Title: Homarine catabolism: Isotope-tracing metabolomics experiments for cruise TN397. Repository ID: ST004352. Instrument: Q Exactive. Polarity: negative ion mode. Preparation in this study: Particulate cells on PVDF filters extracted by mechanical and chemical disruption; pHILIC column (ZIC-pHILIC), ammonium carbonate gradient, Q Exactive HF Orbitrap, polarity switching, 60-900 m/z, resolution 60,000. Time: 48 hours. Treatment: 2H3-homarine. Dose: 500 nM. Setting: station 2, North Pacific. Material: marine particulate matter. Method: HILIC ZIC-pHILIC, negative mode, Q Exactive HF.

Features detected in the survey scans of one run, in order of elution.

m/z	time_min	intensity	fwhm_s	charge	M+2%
138.0317	11.42	1.4e5	7	-	-
219.0507	11.42	9.3e4	10	-	-
163.0427	11.44	8.2e4	10	-	-
205.1594	11.44	6.6e4	43	-	-
185.0825	11.44	5.0e4	7	-	-
320.0110	11.44	4.9e4	5	-	-
174.0777	11.44	4.7e4	4	-	-
82.9598	11.46	6.1e4	43	-	-
166.0614	11.46	5.6e4	8	-	-
148.0507	11.47	2.8e5	29	-	-
76.9902	11.47	8.2e4	48	-	-
165.0774	11.47	7.7e4	10	-	-
164.0457	11.47	6.7e4	11	-	-
193.0349	11.47	6.0e4	15	-	-
158.0463	11.47	4.8e4	7	-	-
112.0393	11.47	4.8e4	12	-	-
243.0986	11.49	3.6e5	11	-	-
75.9934	11.49	8.7e4	29	-	-
84.0273	11.49	5.2e4	5	-	-
127.0390	11.49	4.9e4	12	-	-
302.1011	11.50	5.1e4	8	-	-
135.9699	11.50	4.9e4	5	-	-
74.9926	11.52	4.4e5	70	-	-
104.0341	11.52	3.0e5	4	-	-
181.0264	11.52	6.8e4	12	-	-
72.0079	11.53	7.3e4	32	-	-
135.0667	11.53	7.1e4	22	-	-
99.9690	11.53	4.5e4	10	-	-
61.0174	11.55	5.1e5	7	-	-
161.0447	11.55	2.5e5	14	-	-
152.9950	11.55	7.9e4	10	-	-
471.1518	11.55	6.6e4	7	-	-
215.0095	11.55	5.6e4	12	-	-
94.9307	11.55	5.4e4	5	-	-
151.0616	11.55	5.3e4	12	-	-
179.0560	11.55	5.3e4	11	-	-
110.0236	11.55	5.0e4	14	-	-
388.0141	11.56	1.2e5	6	-	-
164.0710	11.56	9.9e4	12	-	-
71.0126	11.58	4.5e5	12	-	-
197.0215	11.58	3.5e5	13	-	-
216.0608	11.58	1.3e5	8	-	-
294.0695	11.58	9.0e4	11	-	-
130.0612	11.58	6.7e4	12	-	-
256.0955	11.59	4.0e5	11	-	-
78.9578	11.59	1.9e5	11	-	-
242.0800	11.59	1.8e5	11	-	-
61.0359	11.59	1.3e5	8	-	-
226.0483	11.59	1.1e5	14	-	-
241.0119	11.59	4.8e4	4	-	-
99.0439	11.61	5.2e4	23	-	-
143.0347	11.61	4.6e4	11	-	-
93.0003	11.61	4.5e4	11	-	-
107.0432	11.62	2.9e5	10	-	-
292.0724	11.62	2.5e5	12	-	-
101.0345	11.62	7.4e4	16	-	-
105.0447	11.64	4.0e5	59	-	-
122.0349	11.64	3.2e5	17	-	-
76.9868	11.64	2.6e5	5	-	-
132.0293	11.64	5.8e4	5	-	-
184.0622	11.64	5.4e4	17	-	-
203.0560	11.64	4.9e4	11	-	-
164.0821	11.64	4.6e4	18	-	-
403.1489	11.65	1.2e5	9	-	-
189.0400	11.65	5.2e4	10	-	-
143.0705	11.65	4.6e4	39	-	-
147.0290	11.67	2.8e5	14	-	-
95.0280	11.67	6.5e4	9	-	-
208.9342	11.68	5.1e5	11	-	-
210.9313	11.68	2.5e5	8	-	-
87.0076	11.68	1.8e5	167	-	-
237.1242	11.68	1.3e5	74	-	-
130.9563	11.68	9.8e4	8	-	-
346.0561	11.70	2.3e5	26	-	-
96.9837	11.70	1.7e5	22	-	-
145.9522	11.70	9.9e4	8	-	-
78.9657	11.70	8.1e4	22	-	-
209.9336	11.70	7.1e4	9	-	-
211.9123	11.70	6.8e4	6	-	-
248.7669	11.70	5.3e4	5	-	-
173.0562	11.70	5.1e4	7	-	-
138.0663	11.71	2.0e5	20	-	-
194.9054	11.71	1.9e5	14	-	-
170.9962	11.71	1.2e5	14	-	-
160.0619	11.71	8.5e4	20	-	-
103.0612	11.71	8.4e4	16	-	-
174.0779	11.71	6.9e4	15	-	-
146.1371	11.71	6.8e4	4	-	-
100.0029	11.71	6.5e4	9	-	-
320.0112	11.73	5.3e5	13	1	-
120.0192	11.73	6.3e4	18	-	-
93.0334	11.74	2.8e5	181	-	-
397.9882	11.74	8.2e4	9	-	-
66.0085	11.76	3.3e5	6	-	-
65.9973	11.76	2.5e5	8	-	-
77.9684	11.76	1.1e5	15	-	-
140.0456	11.76	7.8e4	28	-	-
162.0777	11.76	5.4e4	29	-	-
315.0813	11.77	1.4e5	14	-	-
202.0030	11.77	8.2e4	24	-	-
293.0992	11.77	7.0e4	9	-	-
255.2331	11.79	2.0e5	87	-	-
181.0136	11.79	1.9e5	14	-	-
420.1101	11.79	7.7e4	8	-	-
164.0458	11.79	6.8e4	19	-	-
335.0575	11.79	5.9e4	4	-	-
61.0015	11.80	3.3e5	6	-	-
61.0036	11.80	1.1e5	12	-	-
213.0733	11.80	1.0e5	14	-	-
214.0798	11.80	9.6e4	22	-	-
82.9598	11.80	7.3e4	26	-	-
117.0910	11.80	7.1e4	40	-	-
135.9700	11.80	5.4e4	5	-	-
91.0209	11.82	3.2e5	202	-	-
168.0270	11.82	2.6e5	19	-	-
259.0413	11.82	1.2e5	12	-	-
315.0690	11.82	1.1e5	16	-	-
200.0565	11.82	9.0e4	26	-	-
208.0823	11.82	7.4e4	13	-	-
226.9093	11.82	5.7e4	18	-	-
186.0252	11.83	1.8e5	16	-	-
194.9964	11.83	1.6e5	12	-	-
98.0348	11.83	9.1e4	29	-	-
165.0774	11.83	6.9e4	4	-	-
112.0393	11.83	5.2e4	15	-	-
91.0389	11.85	5.1e4	11	-	-
487.3628	11.85	4.7e4	6	-	-
133.0509	11.86	3.1e5	44	-	-
61.0269	11.86	1.3e5	12	-	-
123.0189	11.86	8.2e4	18	-	-
210.0783	11.86	6.8e4	14	-	-
179.0569	11.86	6.5e4	8	-	-
257.9389	11.86	6.2e4	10	-	-
129.0404	11.86	5.8e4	14	-	-
184.0621	11.86	5.8e4	8	-	-
174.0667	11.86	4.9e4	9	-	-
148.0505	11.88	2.9e5	15	-	-
217.0827	11.88	1.6e5	21	-	-
116.0243	11.88	1.2e5	7	-	-
160.0508	11.88	9.6e4	21	-	-
61.1154	11.91	2.6e5	31	-	-
283.2644	11.91	1.3e5	41	-	-
61.0360	11.91	1.2e5	30	-	-
167.0568	11.91	6.3e4	8	-	-
272.0543	11.92	2.0e5	14	-	-
94.9306	11.92	6.8e4	6	-	-
145.9520	11.92	6.6e4	5	-	-
157.0112	11.92	6.4e4	14	-	-
486.0912	11.92	6.2e4	10	-	-
146.1373	11.92	5.9e4	6	-	-
211.9119	11.94	6.8e4	7	-	-
95.0603	11.95	5.8e4	26	-	-
185.0825	11.95	4.6e4	29	-	-
129.0911	11.97	1.2e5	198	-	-
214.0807	11.97	9.7e4	23	-	-
63.9994	11.97	9.5e4	113	-	-
115.0502	11.98	5.8e4	5	-	-
200.0936	11.98	5.3e4	5	-	-
137.0459	11.98	4.5e4	10	-	-
131.0340	12.01	1.9e5	16	-	-
101.0596	12.04	2.4e5	221	-	-
76.9868	12.04	2.1e5	7	-	-
210.9313	12.09	1.6e5	34	-	-
191.0931	12.10	5.4e4	10	-	-
136.0506	12.12	4.7e5	7	-	-
66.0085	12.12	4.1e5	4	-	-
80.9157	12.12	3.0e5	4	-	-
78.9177	12.12	3.0e5	4	-	-
90.0086	12.12	2.3e5	24	-	-
84.0191	12.12	1.5e5	5	-	-
135.0667	12.12	1.4e5	6	-	-
108.0385	12.12	1.2e5	4	-	-
107.0368	12.12	8.3e4	5	-	-
134.8936	12.12	7.5e4	34	-	-
225.0891	12.12	7.1e4	4	-	-
78.9656	12.12	6.5e4	23	-	-
84.0272	12.12	6.3e4	21	-	-
150.0300	12.12	5.8e4	23	-	-
151.0616	12.12	5.5e4	6	-	-
178.0615	12.12	4.6e4	8	-	-
208.9342	12.14	4.1e5	43	-	-
113.0233	12.14	5.6e4	41	-	-
155.9461	12.14	5.0e4	6	-	-
160.0607	12.15	5.2e5	12	-	-
341.1091	12.15	1.7e5	13	-	-
377.0857	12.15	5.2e4	8	-	-
131.0816	12.18	1.2e5	10	-	-
174.0877	12.18	9.8e4	13	-	-
61.0043	12.18	8.3e4	29	-	-
154.0613	12.18	5.4e4	29	-	-
112.0393	12.18	4.9e4	28	-	-
228.0886	12.20	5.1e4	9	-	-
203.0932	12.20	4.5e4	14	-	-
80.0106	12.21	6.2e4	34	-	-
87.0440	12.23	3.6e5	210	-	-
156.0558	12.23	5.4e4	18	-	-
305.9955	12.24	1.0e5	13	-	-
115.0026	12.26	1.5e5	15	-	-
203.0671	12.26	6.5e4	9	-	-
216.1349	12.26	6.4e4	16	-	-
